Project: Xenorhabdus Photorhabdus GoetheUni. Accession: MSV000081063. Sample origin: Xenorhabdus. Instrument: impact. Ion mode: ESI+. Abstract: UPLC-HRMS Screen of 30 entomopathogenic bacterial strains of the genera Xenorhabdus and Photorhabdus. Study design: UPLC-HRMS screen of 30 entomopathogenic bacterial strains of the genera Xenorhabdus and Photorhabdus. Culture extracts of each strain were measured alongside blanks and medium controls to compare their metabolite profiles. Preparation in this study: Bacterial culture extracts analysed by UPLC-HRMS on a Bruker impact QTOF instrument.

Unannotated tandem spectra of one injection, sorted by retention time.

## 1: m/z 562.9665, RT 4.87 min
mz & intensity \\
446.766 & 100 \\
560.308 & 83 \\
525.277 & 74 \\
453.774 & 73 \\
316.187 & 43 \\
447.269 & 42 \\
561.315 & 40 \\
454.276 & 39 \\
244.130 & 34 \\
560.822 & 30 \\
328.222 & 29 \\
525.777 & 27 \\
559.847 & 20 \\
212.103 & 18 \\
560.347 & 18 \\
199.109 & 17 \\
437.206 & 17 \\
458.733 & 16 \\
483.239 & 12 \\
213.159 & 12 \\
447.770 & 12 \\
245.130 & 12 \\

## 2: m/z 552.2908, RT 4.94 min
mz & intensity \\
326.207 & 100 \\
327.210 & 18 \\
229.154 & 10 \\
200.139 & 6 \\
228.134 & 5 \\
325.187 & 4 \\
244.128 & 3 \\

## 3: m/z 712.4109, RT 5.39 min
mz & intensity \\
215.139 & 100 \\
712.413 & 37 \\
566.327 & 13 \\
230.113 & 13 \\
211.145 & 11 \\
216.142 & 11 \\
316.185 & 11 \\
453.247 & 11 \\
183.150 & 10 \\
229.154 & 10 \\
344.183 & 9 \\
326.204 & 8 \\
101.069 & 7 \\
245.130 & 7 \\
244.128 & 7 \\
226.117 & 6 \\
199.106 & 6 \\
538.336 & 6 \\
567.330 & 6 \\
120.080 & 6 \\
213.124 & 5 \\
217.137 & 5 \\

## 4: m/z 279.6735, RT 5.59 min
mz & intensity \\
105.067 & 100 \\
209.124 & 81 \\
265.252 & 69 \\
232.176 & 61 \\
144.083 & 59 \\
221.095 & 54 \\
249.137 & 53 \\
133.097 & 50 \\
150.126 & 50 \\
233.071 & 50 \\
128.106 & 47 \\
215.126 & 47 \\
143.058 & 46 \\
112.111 & 45 \\
170.152 & 44 \\
254.133 & 44 \\
185.125 & 42 \\
167.083 & 41 \\
181.137 & 41 \\
199.150 & 40 \\
201.049 & 40 \\
229.005 & 38 \\

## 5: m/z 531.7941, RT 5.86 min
mz & intensity \\
215.139 & 100 \\
326.207 & 63 \\
426.744 & 28 \\
417.739 & 22 \\
183.112 & 19 \\
229.154 & 18 \\
116.069 & 12 \\
427.246 & 11 \\
211.108 & 10 \\
418.240 & 10 \\
368.205 & 9 \\
216.141 & 8 \\
308.160 & 7 \\
319.679 & 6 \\
316.184 & 6 \\
310.673 & 6 \\
244.129 & 5 \\
409.242 & 4 \\
418.742 & 4 \\
359.201 & 4 \\
404.732 & 4 \\
305.682 & 4 \\

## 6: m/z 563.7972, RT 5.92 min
mz & intensity \\
230.114 & 100 \\
365.217 & 18 \\
229.155 & 17 \\
289.154 & 17 \\
231.117 & 11 \\
261.159 & 11 \\
116.070 & 10 \\
337.224 & 10 \\
245.115 & 9 \\
244.128 & 8 \\
215.139 & 7 \\
213.124 & 7 \\
213.086 & 7 \\
263.139 & 6 \\
399.204 & 6 \\
533.275 & 5 \\
162.092 & 5 \\
120.079 & 4 \\
344.180 & 4 \\
183.150 & 4 \\
341.180 & 4 \\
366.219 & 4 \\

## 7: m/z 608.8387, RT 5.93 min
mz & intensity \\
230.113 & 100 \\
365.218 & 12 \\
116.069 & 10 \\
231.116 & 10 \\
337.222 & 10 \\
523.787 & 10 \\
213.159 & 10 \\
136.074 & 9 \\
594.326 & 8 \\
217.133 & 7 \\
524.289 & 6 \\
608.838 & 6 \\
376.224 & 5 \\
185.165 & 5 \\
245.129 & 5 \\
213.087 & 5 \\
229.154 & 5 \\
183.148 & 4 \\
326.207 & 4 \\
466.256 & 3 \\
408.190 & 3 \\
524.791 & 3 \\

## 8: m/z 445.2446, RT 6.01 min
mz & intensity \\
229.154 & 100 \\
235.144 & 98 \\
136.074 & 93 \\
383.229 & 91 \\
399.202 & 45 \\
263.139 & 45 \\
245.128 & 38 \\
217.133 & 30 \\
286.176 & 26 \\
155.080 & 20 \\
384.232 & 17 \\
236.147 & 13 \\
230.157 & 10 \\
314.178 & 10 \\
137.078 & 9 \\
400.205 & 9 \\
360.192 & 7 \\
127.085 & 6 \\
264.142 & 6 \\
379.697 & 5 \\
246.132 & 5 \\
252.135 & 4 \\

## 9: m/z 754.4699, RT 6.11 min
mz & intensity \\
245.113 & 100 \\
244.129 & 47 \\
183.149 & 43 \\
754.461 & 43 \\
215.139 & 42 \\
136.075 & 42 \\
229.154 & 40 \\
197.128 & 34 \\
230.115 & 34 \\
116.070 & 31 \\
457.266 & 30 \\
120.079 & 28 \\
296.195 & 26 \\
211.144 & 26 \\
344.184 & 24 \\
360.190 & 24 \\
583.326 & 23 \\
213.123 & 22 \\
326.206 & 22 \\
428.212 & 20 \\
246.116 & 19 \\
342.182 & 19 \\

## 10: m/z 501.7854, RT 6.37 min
mz & intensity \\
229.154 & 100 \\
136.075 & 44 \\
116.069 & 33 \\
383.230 & 26 \\
183.149 & 23 \\
499.014 & 21 \\
163.071 & 19 \\
245.129 & 17 \\
171.150 & 16 \\
230.113 & 16 \\
498.011 & 16 \\
244.129 & 15 \\
213.161 & 14 \\
230.159 & 12 \\
185.165 & 12 \\
199.146 & 11 \\
376.221 & 10 \\
217.136 & 10 \\
215.138 & 10 \\
326.206 & 9 \\
399.201 & 9 \\
345.170 & 9 \\

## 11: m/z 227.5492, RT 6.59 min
mz & intensity \\
190.032 & 100 \\
114.035 & 39 \\
95.058 & 38 \\
120.043 & 32 \\
178.031 & 27 \\
173.071 & 16 \\
165.049 & 16 \\
183.059 & 15 \\
137.005 & 14 \\
112.020 & 14 \\
153.047 & 11 \\
100.018 & 11 \\
191.037 & 10 \\
99.012 & 9 \\
113.027 & 9 \\
130.038 & 8 \\
124.019 & 8 \\
161.068 & 8 \\
174.075 & 7 \\
180.048 & 7 \\
145.928 & 7 \\
136.022 & 7 \\

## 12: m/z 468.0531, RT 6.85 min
mz & intensity \\
468.054 & 100 \\
227.031 & 67 \\
190.032 & 21 \\
135.090 & 16 \\
224.020 & 12 \\
199.036 & 11 \\
230.114 & 7 \\
228.033 & 7 \\
183.058 & 5 \\
376.113 & 5 \\
132.977 & 5 \\
191.038 & 5 \\
315.029 & 5 \\
229.028 & 4 \\
112.019 & 3 \\
149.070 & 3 \\
165.048 & 3 \\
450.047 & 3 \\
95.058 & 3 \\
104.980 & 3 \\
260.010 & 2 \\
261.020 & 2 \\
